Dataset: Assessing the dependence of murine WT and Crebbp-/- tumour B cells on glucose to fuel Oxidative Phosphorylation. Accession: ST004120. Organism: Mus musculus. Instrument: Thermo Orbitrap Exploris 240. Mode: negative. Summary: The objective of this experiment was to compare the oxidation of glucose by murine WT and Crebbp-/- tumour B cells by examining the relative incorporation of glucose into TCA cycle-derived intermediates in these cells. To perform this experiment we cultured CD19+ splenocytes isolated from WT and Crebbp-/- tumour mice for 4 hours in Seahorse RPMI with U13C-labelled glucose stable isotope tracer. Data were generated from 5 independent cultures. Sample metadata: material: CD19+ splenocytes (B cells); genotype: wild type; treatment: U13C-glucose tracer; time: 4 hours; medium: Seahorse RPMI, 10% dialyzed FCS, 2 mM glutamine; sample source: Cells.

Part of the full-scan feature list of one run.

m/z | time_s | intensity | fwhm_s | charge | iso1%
128.892 | 396 | 1.4e5 | 20 | - | -
380.905 | 396 | 1.4e5 | 4 | - | -
440.872 | 396 | 1.3e5 | 5 | - | -
439.876 | 396 | 8.8e4 | 6 | - | -
355.919 | 396 | 6.2e4 | 4 | - | -
200.932 | 396 | 4.3e4 | 19 | - | -
168.030 | 396 | 3.1e4 | 8 | - | -
304.016 | 397 | 5.6e5 | 7 | 1 | 9
336.898 | 397 | 4.3e5 | 6 | 1 | 28
457.145 | 397 | 3.8e5 | 9 | 1 | 17
135.030 | 397 | 3.3e5 | 8 | - | -
363.971 | 397 | 2.3e5 | 6 | - | -
361.974 | 397 | 2.2e5 | 6 | - | -
390.886 | 397 | 1.8e5 | 5 | 1 | 23
77.016 | 397 | 1.5e5 | 26 | - | -
575.059 | 397 | 1.4e5 | 6 | - | -
573.062 | 397 | 1.2e5 | 6 | - | -
421.930 | 397 | 1.0e5 | 6 | - | -
335.902 | 397 | 8.8e4 | 7 | - | -
726.192 | 397 | 6.9e4 | 6 | - | -
519.097 | 397 | 5.6e4 | 6 | - | -
150.887 | 397 | 5.5e4 | 5 | - | -
577.056 | 397 | 5.5e4 | 6 | - | -
419.933 | 397 | 5.4e4 | 6 | - | -
414.876 | 397 | 5.4e4 | 8 | - | -
396.865 | 397 | 5.1e4 | 6 | - | -
379.945 | 397 | 5.0e4 | 5 | - | -
321.987 | 397 | 4.9e4 | 7 | - | -
269.103 | 397 | 4.8e4 | 80 | - | -
244.023 | 397 | 4.5e4 | 9 | - | -
152.884 | 397 | 4.0e4 | 6 | - | -
239.004 | 397 | 4.0e4 | 6 | - | -
389.889 | 397 | 3.9e4 | 4 | - | -
154.051 | 397 | 3.8e4 | 188 | - | -
181.029 | 397 | 3.6e4 | 8 | - | -
172.062 | 397 | 3.5e4 | 85 | - | -
186.077 | 397 | 3.4e4 | 7 | - | -
214.072 | 397 | 3.2e4 | 6 | - | -
287.912 | 398 | 3.7e5 | 9 | - | -
515.104 | 398 | 2.5e5 | 7 | 1 | 20
